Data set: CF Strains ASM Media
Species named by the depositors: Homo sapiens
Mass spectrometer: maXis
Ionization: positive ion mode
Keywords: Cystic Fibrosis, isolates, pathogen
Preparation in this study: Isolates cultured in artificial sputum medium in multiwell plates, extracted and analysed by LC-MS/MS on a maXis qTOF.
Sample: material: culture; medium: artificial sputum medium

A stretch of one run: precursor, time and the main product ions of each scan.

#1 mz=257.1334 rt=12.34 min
mass/charge;Abundance
217.048;66
215.137;107
211.155;89
211.057;64
202.101;78
200.079;86
198.228;74
190.079;91
189.075;67
188.070;370
187.069;95
186.054;184
185.130;72
176.116;82
176.066;95
175.088;77
175.063;999
174.895;58
174.052;74
173.088;78
173.067;78
167.076;95
162.055;86
147.093;86
147.067;205
146.059;467
133.053;63
131.071;165
130.064;63
119.075;90
118.074;78
117.063;99
115.052;68
106.069;105
104.053;106
83.087;70

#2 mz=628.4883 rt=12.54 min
mass/charge;Abundance
626.479;49
626.419;74
625.648;61
607.352;84
601.536;69
589.236;49
585.398;76
571.489;49
565.881;87
565.293;61
563.505;56
562.576;71
562.515;163
561.590;94
561.507;501
560.734;59
560.607;62
560.501;999
541.476;62
519.346;66
512.969;57
437.218;79
410.256;67
406.231;64
356.934;56
319.225;62
313.280;64
312.295;62
304.275;59
283.262;113
278.254;62
257.252;71
255.164;74
211.204;82
139.094;59
85.062;62

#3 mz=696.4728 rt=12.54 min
mass/charge;Abundance
694.632;251
694.536;89
693.595;110
692.547;108
654.458;81
654.380;108
639.990;84
637.518;122
637.473;89
618.212;108
577.521;86
567.343;132
562.517;108
561.568;117
561.510;414
560.866;151
560.602;146
560.499;999
560.419;91
551.497;122
539.618;149
520.257;96
516.026;98
503.268;96
468.931;93
436.267;84
421.427;120
384.155;86
357.160;91
313.244;81
311.288;79
281.099;115
280.243;98
254.146;127
190.143;117
131.032;156

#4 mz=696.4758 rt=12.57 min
mass/charge;Abundance
694.631;247
694.580;104
645.346;82
633.493;81
611.538;94
578.754;104
575.568;115
562.502;140
561.562;82
561.505;758
560.572;79
560.500;999
560.089;138
556.819;104
536.443;81
506.341;86
437.334;117
436.973;79
406.315;109
369.168;82
362.226;100
360.223;90
337.161;107
325.205;105
318.984;98
312.295;82
310.271;130
293.293;98
293.177;88
261.165;82
260.167;130
195.092;130
137.889;107
109.103;128
95.080;88
87.039;105

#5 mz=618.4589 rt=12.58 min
mass/charge;Abundance
618.465;214
616.581;180
616.472;109
615.585;154
574.375;90
573.354;131
561.502;555
560.573;124
560.499;999
555.323;105
545.376;94
540.314;139
539.995;94
534.209;90
519.861;118
445.406;118
420.040;90
410.122;90
407.212;86
406.374;96
401.978;88
393.968;109
366.144;99
339.292;88
312.294;146
264.265;201
254.240;120
245.231;107
228.971;88
169.050;92
109.064;154
95.101;139
82.943;101
80.947;240

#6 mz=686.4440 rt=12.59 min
mass/charge;Abundance
683.535;155
671.562;90
670.619;98
667.375;127
650.602;92
647.022;96
562.493;163
561.506;382
560.499;999
559.330;92
488.966;88
481.003;105
453.269;121
448.305;105
445.368;107
442.227;107
431.760;115
411.375;84
396.885;111
372.812;94
365.342;86
317.207;125
312.298;107
309.193;84
270.198;153
267.138;92
259.087;115
241.105;96
241.064;109
239.054;157
233.117;176
149.129;105
149.059;102
142.165;84
141.127;96
135.098;86

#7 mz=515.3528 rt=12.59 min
mass/charge;Abundance
515.355;999
513.418;86
513.364;101
512.493;73
512.342;101
482.897;132
473.265;86
469.304;86
434.010;90
430.188;99
413.260;128
381.805;79
380.291;103
372.988;128
369.239;81
359.013;81
355.335;101
346.214;97
332.979;110
327.205;141
303.110;88
291.352;101
289.174;81
288.985;86
283.262;180
280.862;90
264.275;110
257.271;145
256.259;244
229.058;86
225.203;114
223.131;136
218.935;117
161.054;119
151.090;128
133.099;79

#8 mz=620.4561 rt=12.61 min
mass/charge;Abundance
618.598;352
618.469;206
617.483;193
617.412;416
609.395;356
573.432;206
573.346;223
566.423;262
562.502;343
561.499;999
560.497;978
559.868;283
557.451;197
550.438;215
506.353;240
475.014;227
455.188;180
453.218;283
439.177;266
431.008;215
429.277;202
429.104;206
415.988;343
345.308;197
342.319;283
312.301;253
302.138;292
299.053;206
264.313;287
264.267;695
262.252;189
187.141;300
144.075;253
113.101;296
82.947;257
80.948;236

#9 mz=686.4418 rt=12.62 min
mass/charge;Abundance
686.436;250
684.581;95
684.533;97
683.581;153
627.303;99
595.586;106
585.202;101
577.361;101
562.545;104
562.498;117
561.501;476
560.501;999
544.475;83
503.324;86
496.276;88
465.256;124
447.190;108
382.138;149
361.246;124
324.227;129
321.230;108
318.997;113
317.212;138
292.194;129
283.255;95
264.271;104
253.072;97
241.067;101
240.051;158
239.052;99
221.042;133
204.142;131
199.059;138
149.049;99
124.093;95
100.083;122

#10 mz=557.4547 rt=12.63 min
mass/charge;Abundance
557.451;89
555.834;112
555.421;81
554.854;138
554.554;177
554.503;112
552.394;71
537.490;91
536.854;114
517.114;104
515.316;89
504.338;69
473.292;100
469.308;116
455.158;87
435.353;85
405.349;87
375.253;132
334.276;69
330.846;100
329.236;140
303.827;73
303.238;146
303.209;120
302.219;292
301.212;999
292.279;102
287.157;108
283.292;67
281.292;83
279.229;118
238.182;110
213.213;71
173.904;106
124.086;79
87.041;91

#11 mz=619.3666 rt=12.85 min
mass/charge;Abundance
619.362;999
617.496;110
616.582;73
591.370;74
575.359;70
574.372;115
573.358;125
561.510;124
538.394;77
531.360;73
517.322;80
511.115;83
487.464;75
477.999;71
458.962;78
453.146;70
428.281;65
414.955;65
413.980;71
329.117;88
301.161;73
274.888;66
265.264;67
264.264;70
255.237;67
247.012;73
239.014;75
235.143;78
218.997;65
216.983;82
182.948;80
168.005;65
144.109;74
132.108;78
101.058;77
67.941;63

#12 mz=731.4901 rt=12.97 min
mass/charge;Abundance
728.458;52
727.464;31
704.452;42
690.506;40
689.445;55
688.442;222
687.589;35
687.440;804
686.582;33
686.437;999
685.432;70
663.441;33
649.224;32
622.354;32
560.506;32
552.329;36
537.387;39
493.283;32
184.073;40
87.043;34

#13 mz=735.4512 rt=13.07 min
mass/charge;Abundance
735.448;999
721.623;138
700.227;96
697.106;108
680.957;145
680.428;108
670.604;152
664.453;168
636.304;96
610.340;113
591.526;122
583.614;96
575.507;101
572.787;126
569.324;99
564.421;108
553.069;119
552.522;131
550.991;99
535.203;154
515.115;106
496.305;103
478.327;124
455.113;161
371.245;142
341.299;115
340.913;177
292.096;99
283.260;110
226.952;202
218.926;126
184.889;110
184.074;257
168.046;170
125.001;140
83.083;126

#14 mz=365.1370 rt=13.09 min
mass/charge;Abundance
363.207;406
362.144;510
361.146;999
359.263;302
350.143;364
331.709;364
330.327;593
326.332;416
325.331;458
324.359;437
324.323;791
320.278;677
315.189;603
309.019;728
307.121;427
303.159;406
264.265;583
254.048;375
238.938;583
219.191;395
212.912;354
192.888;375
182.051;572
180.189;708
170.914;489
165.140;416
162.045;385
157.106;364
147.117;572
128.952;427
119.007;572
115.969;728
107.969;677
95.084;708
90.974;677
80.952;479

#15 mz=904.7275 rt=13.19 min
mass/charge;Abundance
904.736;116
901.741;133
838.624;133
783.562;190
782.581;185
772.989;150
669.103;126
663.515;138
663.455;263
636.714;128
632.678;135
608.370;133
607.388;138
580.361;119
559.750;140
551.330;157
534.853;119
480.856;114
447.898;119
416.885;142
355.070;123
352.893;114
301.006;121
286.985;142
247.165;261
243.283;197
242.286;999
241.022;154
240.193;114
240.131;183
226.953;130
210.122;197
204.135;133
158.124;178
140.964;135
124.085;126

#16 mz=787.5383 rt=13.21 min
mass/charge;Abundance
725.509;54
724.498;54
649.521;44
606.556;73
605.547;107
601.550;49
601.506;51
578.371;44
565.403;46
514.924;61
427.850;44
420.795;43
368.870;52
354.302;43
339.285;59
337.836;45
332.839;43
267.274;51
256.948;43
226.948;51
214.793;50
200.952;59
185.073;201
184.074;805
180.897;47
146.984;64
127.094;53
125.082;91
124.088;999
122.097;54
107.057;47
90.979;47
86.100;74
83.085;43
81.070;43
67.973;43

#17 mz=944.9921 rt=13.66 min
mass/charge;Abundance
944.987;999
921.995;277
833.340;196
810.465;295
803.390;277
796.200;306
793.594;277
790.656;277
785.807;237
778.668;191
764.653;214
760.772;179
757.136;266
751.616;266
749.655;202
747.839;306
738.588;393
734.203;323
728.842;318
711.304;370
706.773;346
703.147;387
694.398;283
678.415;191
670.794;196
669.698;277
658.638;231
628.478;398
536.692;318
455.845;266
411.060;214
401.918;346
356.959;248
278.843;289
252.964;260
236.045;404

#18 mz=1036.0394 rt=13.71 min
mass/charge;Abundance
994.564;122
946.089;72
945.982;120
944.992;290
944.127;105
943.991;999
923.022;180
904.873;87
878.507;77
875.105;91
871.580;112
859.538;101
850.627;101
844.759;124
843.887;70
788.049;89
767.713;99
748.791;105
741.135;83
706.641;87
703.817;120
680.721;75
622.057;114
595.378;79
531.433;70
528.002;105
527.449;124
526.508;99
526.180;99
413.266;83
340.079;72
288.918;134
117.102;105
116.039;192
115.037;550
112.038;151
